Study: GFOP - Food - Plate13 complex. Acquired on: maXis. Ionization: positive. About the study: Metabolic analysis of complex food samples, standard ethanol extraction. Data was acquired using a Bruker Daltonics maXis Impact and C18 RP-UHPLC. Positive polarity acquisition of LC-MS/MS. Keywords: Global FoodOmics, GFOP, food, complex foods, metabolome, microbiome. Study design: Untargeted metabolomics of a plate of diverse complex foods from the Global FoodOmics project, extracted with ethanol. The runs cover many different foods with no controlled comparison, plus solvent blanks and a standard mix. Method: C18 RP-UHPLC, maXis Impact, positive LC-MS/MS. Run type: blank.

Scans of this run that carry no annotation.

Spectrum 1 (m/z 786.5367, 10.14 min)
m/z 184.0726 / 100.00 | 185.0733 / 4.42 | 603.5353 / 5.26 | 605.5380 / 4.47 | 786.5369 / 33.57.

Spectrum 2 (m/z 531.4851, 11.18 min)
m/z 529.3975 / 4.61 | 531.4861 / 100.00.

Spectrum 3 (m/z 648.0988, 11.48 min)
m/z 371.2502 / 5.39 | 447.2986 / 5.53 | 467.3048 / 7.64 | 481.3045 / 6.21 | 632.0862 / 8.81 | 648.1000 / 100.00.

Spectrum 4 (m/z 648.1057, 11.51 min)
m/z 632.0821 / 5.38 | 648.1028 / 100.00.

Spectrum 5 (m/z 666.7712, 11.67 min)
m/z 409.2660 / 8.01 | 452.2839 / 8.52 | 539.3546 / 6.39 | 591.3690 / 7.93 | 621.4191 / 6.17 | 651.7705 / 12.49 | 652.1030 / 7.12 | 666.7707 / 100.00.

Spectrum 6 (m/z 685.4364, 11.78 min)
m/z 683.4355 / 2.40 | 685.4373 / 100.00.

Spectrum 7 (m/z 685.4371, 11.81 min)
m/z 685.4362 / 100.00.

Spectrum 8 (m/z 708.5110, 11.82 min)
m/z 495.2672 / 59.52 | 496.2693 / 23.82 | 551.3290 / 100.00 | 552.3328 / 35.57 | 607.3919 / 87.99 | 608.3967 / 45.58 | 609.3943 / 9.77 | 663.4553 / 96.44 | 664.4594 / 44.68 | 665.4563 / 8.57.

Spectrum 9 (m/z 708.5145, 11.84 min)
m/z 439.1992 / 22.84 | 495.2688 / 63.43 | 496.2710 / 21.59 | 551.3279 / 100.00 | 552.3337 / 34.11 | 553.3413 / 12.89 | 607.3937 / 91.11 | 608.3943 / 32.08 | 663.4539 / 87.45 | 664.4600 / 37.50.

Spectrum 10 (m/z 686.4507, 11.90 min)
m/z 87.0444 / 5.48 | 481.2995 / 5.08 | 670.7717 / 6.23 | 671.1198 / 4.95 | 683.4354 / 4.06 | 686.4482 / 100.00.

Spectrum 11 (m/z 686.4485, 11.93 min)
m/z 423.2618 / 4.88 | 671.1177 / 5.77 | 671.4360 / 3.99 | 683.4408 / 6.76 | 686.4492 / 100.00.

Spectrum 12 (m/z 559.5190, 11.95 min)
m/z 559.3456 / 1.18 | 559.5173 / 100.00.

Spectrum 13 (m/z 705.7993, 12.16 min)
m/z 495.2642 / 5.16 | 510.8282 / 5.74 | 539.3461 / 5.48 | 690.1367 / 12.79 | 705.8000 / 100.00.

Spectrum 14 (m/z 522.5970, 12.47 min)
m/z 520.5820 / 5.43 | 522.5980 / 100.00.

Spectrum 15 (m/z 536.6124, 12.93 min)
m/z 282.2833 / 8.33 | 284.3339 / 5.51 | 536.6156 / 100.00.

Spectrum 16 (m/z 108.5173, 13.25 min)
m/z 57.9386 / 100.00 | 72.9343 / 32.91 | 88.0060 / 51.76 | 90.9496 / 39.62 | 96.0107 / 27.15 | 97.0095 / 92.97 | 99.9491 / 77.29 | 101.9522 / 24.28 | 106.0169 / 31.96.
